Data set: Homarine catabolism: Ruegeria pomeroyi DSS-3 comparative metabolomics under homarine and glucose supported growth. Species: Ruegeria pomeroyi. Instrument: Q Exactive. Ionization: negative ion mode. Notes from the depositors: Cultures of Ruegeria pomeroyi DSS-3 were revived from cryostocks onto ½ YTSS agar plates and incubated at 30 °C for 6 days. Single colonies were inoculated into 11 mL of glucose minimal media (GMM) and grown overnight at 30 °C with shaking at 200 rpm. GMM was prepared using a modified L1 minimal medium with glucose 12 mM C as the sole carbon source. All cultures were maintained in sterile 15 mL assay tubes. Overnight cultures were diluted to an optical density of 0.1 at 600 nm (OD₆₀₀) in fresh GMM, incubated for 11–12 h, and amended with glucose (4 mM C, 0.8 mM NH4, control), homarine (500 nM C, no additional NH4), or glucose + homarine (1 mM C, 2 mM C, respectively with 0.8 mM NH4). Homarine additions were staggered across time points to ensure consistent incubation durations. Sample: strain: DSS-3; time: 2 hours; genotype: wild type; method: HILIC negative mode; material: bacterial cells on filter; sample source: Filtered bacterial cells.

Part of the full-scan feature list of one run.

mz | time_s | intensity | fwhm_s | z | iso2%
354.8661 | 383 | 3.5e4 | 11 | - | -
159.0766 | 384 | 1.6e5 | 44 | - | -
227.2865 | 384 | 4.4e4 | 15 | - | -
215.0094 | 384 | 3.9e4 | 17 | - | -
61.0267 | 384 | 3.9e4 | 29 | - | -
119.0338 | 384 | 3.3e4 | 10 | - | -
61.0168 | 384 | 2.1e5 | 7 | - | -
61.0046 | 384 | 5.6e4 | 23 | - | -
171.1019 | 385 | 4.4e4 | 13 | - | -
164.0456 | 388 | 4.2e4 | 9 | - | -
72.0078 | 388 | 3.2e4 | 11 | - | -
140.0455 | 388 | 3.7e4 | 13 | - | -
265.1574 | 389 | 3.6e4 | 17 | - | -
171.0668 | 390 | 2.7e5 | 8 | - | -
131.0352 | 390 | 2.7e5 | 9 | - | -
146.0714 | 390 | 1.3e5 | 12 | - | -
90.0085 | 390 | 1.2e5 | 20 | - | -
173.0823 | 390 | 1.1e5 | 14 | - | -
210.0780 | 390 | 6.2e4 | 12 | - | -
135.0553 | 390 | 6.2e4 | 11 | - | -
185.0823 | 390 | 5.6e4 | 22 | - | -
225.0889 | 390 | 5.6e4 | 21 | - | -
119.0239 | 390 | 5.5e4 | 11 | - | -
108.0385 | 390 | 5.4e4 | 14 | - | -
184.0621 | 390 | 5.2e4 | 12 | - | -
183.0669 | 390 | 5.2e4 | 11 | - | -
191.0932 | 390 | 4.9e4 | 16 | - | -
201.0773 | 390 | 4.9e4 | 10 | - | -
142.0400 | 390 | 4.5e4 | 10 | - | -
71.0126 | 390 | 3.8e4 | 60 | - | -
332.8840 | 392 | 6.1e4 | 26 | - | -
61.0091 | 392 | 4.3e4 | 12 | - | -
134.0713 | 392 | 7.7e4 | 19 | - | -
69.0081 | 392 | 7.4e4 | 15 | - | -
84.0191 | 392 | 5.6e4 | 13 | - | -
67.0289 | 392 | 5.4e4 | 16 | - | -
190.0728 | 392 | 4.5e4 | 12 | - | -
82.0398 | 393 | 3.8e5 | 11 | - | -
65.9973 | 393 | 2.1e5 | 12 | - | -
202.0728 | 393 | 5.4e4 | 12 | - | -
120.0192 | 393 | 4.0e4 | 14 | - | -
164.0821 | 393 | 3.9e4 | 23 | - | -
127.0502 | 393 | 3.8e4 | 24 | - | -
133.0590 | 394 | 3.9e4 | 8 | - | -
133.0509 | 395 | 2.5e5 | 17 | - | -
118.0399 | 395 | 2.0e5 | 15 | - | -
89.0132 | 395 | 6.7e4 | 12 | - | -
174.0776 | 395 | 6.1e4 | 16 | - | -
133.0396 | 395 | 4.6e4 | 14 | - | -
61.0358 | 396 | 7.2e4 | 33 | - | -
115.0057 | 396 | 4.1e4 | 38 | - | -
281.2486 | 398 | 1.3e5 | 5 | - | -
214.0803 | 398 | 7.9e4 | 30 | - | -
165.0186 | 399 | 8.8e4 | 87 | - | -
294.8883 | 399 | 4.0e4 | 26 | - | -
78.9176 | 399 | 3.8e4 | 33 | - | -
61.0010 | 400 | 1.4e5 | 7 | - | -
227.2855 | 400 | 4.0e4 | 5 | - | -
391.9084 | 400 | 4.0e4 | 44 | - | -
206.0463 | 401 | 3.3e4 | 8 | - | -
161.0449 | 402 | 1.0e5 | 6 | - | -
129.0596 | 402 | 3.5e4 | 12 | - | -
61.0161 | 403 | 2.4e5 | 6 | - | -
134.0461 | 403 | 4.4e4 | 28 | - | -
94.9306 | 404 | 4.1e4 | 5 | - | -
128.0090 | 404 | 3.6e4 | 43 | - | -
201.0773 | 406 | 3.3e4 | 11 | - | -
61.0169 | 407 | 1.8e5 | 19 | - | -
138.0298 | 407 | 4.1e4 | 14 | - | -
74.9925 | 408 | 3.4e4 | 14 | - | -
135.0302 | 409 | 8.1e4 | 28 | - | -
312.8990 | 409 | 6.3e4 | 65 | - | -
286.9120 | 409 | 5.4e4 | 66 | - | -
114.9335 | 409 | 3.6e4 | 48 | - | -
91.0289 | 410 | 3.6e5 | 6 | - | -
66.0085 | 411 | 1.3e5 | 9 | - | -
213.0736 | 411 | 7.8e4 | 7 | - | -
67.0289 | 411 | 6.0e4 | 23 | - | -
227.2883 | 411 | 4.4e4 | 11 | - | -
191.0931 | 411 | 3.7e4 | 10 | - | -
65.0132 | 412 | 3.4e5 | 15 | - | -
313.9310 | 412 | 1.4e5 | 53 | - | -
98.0348 | 412 | 5.6e4 | 7 | - | -
150.0300 | 412 | 4.1e4 | 7 | - | -
72.0078 | 412 | 3.8e4 | 30 | - | -
191.0568 | 412 | 3.4e4 | 7 | - | -
310.9021 | 413 | 3.6e5 | 79 | - | -
69.0081 | 413 | 6.8e4 | 20 | - | -
139.0503 | 413 | 3.7e4 | 16 | - | -
210.9312 | 414 | 4.3e4 | 19 | - | -
292.8915 | 415 | 2.6e5 | 79 | - | -
89.0131 | 415 | 4.1e4 | 17 | - | -
196.9027 | 415 | 3.4e4 | 18 | - | -
354.8662 | 416 | 4.5e4 | 19 | - | -
105.9347 | 416 | 3.7e4 | 8 | - | -
234.9323 | 418 | 4.3e4 | 29 | - | -
61.0163 | 419 | 1.9e5 | 4 | - | -
61.0171 | 420 | 1.9e5 | 6 | - | -
76.9868 | 420 | 6.1e4 | 8 | - | -
136.9357 | 420 | 5.1e4 | 46 | - | -
